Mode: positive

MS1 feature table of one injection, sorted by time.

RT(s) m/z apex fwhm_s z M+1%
39 313.062 3.8e3 2 - -
39 245.077 3.8e3 4 - -
40 246.148 3.3e3 2 - -
40 282.119 1.0e4 3 - -
40 265.973 5.8e3 4 - -
40 283.981 4.1e3 2 - -
40 278.020 7.7e3 4 - -
40 306.990 4.4e3 4 - -
40 346.125 2.9e3 3 - -
41 343.035 1.7e4 2 - -
41 167.997 1.3e4 4 - -
41 288.962 1.0e4 4 - -
41 229.973 8.8e3 3 - -
41 455.949 8.4e3 3 - -
41 121.992 6.4e3 4 - -
41 163.018 5.5e3 4 - -
41 239.050 5.4e3 4 - -
41 91.019 4.9e3 5 - -
41 116.513 4.3e3 4 - -
41 403.982 4.1e3 3 1 24
41 360.032 3.9e3 3 - -
41 389.029 3.6e3 3 1 28
41 134.523 3.2e3 4 - -
41 343.028 1.7e4 2 - -
41 366.035 1.6e4 3 1 14
41 273.041 1.4e4 5 - -
41 84.045 1.2e4 4 - -
41 510.009 1.2e4 3 - -
41 241.156 1.1e4 4 - -
41 449.071 1.1e4 2 1 25
41 209.023 1.1e4 4 - -
41 487.018 1.1e4 3 1 16
41 172.014 1.1e4 3 2 14
41 250.025 1.0e4 4 - -
41 338.040 9.6e3 3 - -
41 229.976 8.7e3 4 - -
41 418.003 8.4e3 3 - -
41 315.050 8.2e3 3 - -
41 426.079 7.9e3 2 1 40
41 181.023 7.4e3 3 - -
41 198.025 7.1e3 4 - -
41 125.517 6.9e3 4 - -
41 395.013 6.5e3 3 - -
41 135.029 6.3e3 4 - -
41 327.062 5.9e3 2 - -
41 361.034 5.7e3 3 - -
41 472.064 5.5e3 3 - -
41 296.031 5.4e3 4 - -
41 336.000 4.7e3 3 - -
41 262.040 4.4e3 3 - -
41 100.024 4.4e3 5 - -
41 494.034 4.2e3 2 1 47
41 253.981 3.7e3 3 - -
41 270.999 3.3e3 4 - -
41 325.010 3.3e3 4 - -
41 344.054 3.2e3 3 - -
41 227.035 1.1e4 4 - -
41 255.010 8.9e3 4 - -
41 257.063 7.5e3 4 - -
41 221.014 7.1e3 3 - -
41 140.001 5.9e3 3 - -
41 432.961 4.4e3 4 1 22
41 350.057 4.0e3 3 - -
41 383.024 3.1e3 3 - -
41 356.075 2.9e3 2 - -
42 204.081 6.5e3 3 - -
42 310.174 4.5e3 3 - -
42 295.034 3.1e3 2 - -
44 96.962 3.0e3 25 - -
44 130.967 1.5e4 14 - -
44 167.013 6.0e3 7 - -
45 139.018 5.3e3 13 - -
45 82.014 3.8e3 14 - -
45 128.951 1.8e4 22 - -
45 139.988 4.5e3 6 - -
45 232.927 3.6e3 3 - -
45 298.042 6.8e3 10 - -
45 316.053 5.3e3 13 1 22
45 112.007 4.4e3 14 - -
45 111.011 4.3e3 7 - -
45 208.944 3.3e3 5 - -
45 272.933 3.2e3 3 - -
46 142.977 1.1e4 6 - -
46 273.955 7.3e3 2 - -
46 255.945 5.4e3 5 - -
46 79.019 5.3e3 7 - -
46 218.977 4.9e3 3 - -
46 185.024 4.6e3 7 - -
46 182.986 3.5e3 12 - -
46 176.556 3.3e3 13 - -
46 128.019 1.8e4 13 - -
46 158.962 7.0e3 11 - -
46 154.991 5.4e3 17 - -
46 257.975 4.2e3 3 - -
46 184.003 3.4e3 4 - -
46 159.970 9.6e3 13 - -
46 219.135 6.2e3 2 - -
46 218.151 5.5e3 12 - -
46 290.945 4.6e3 5 - -
46 241.979 3.4e3 2 - -
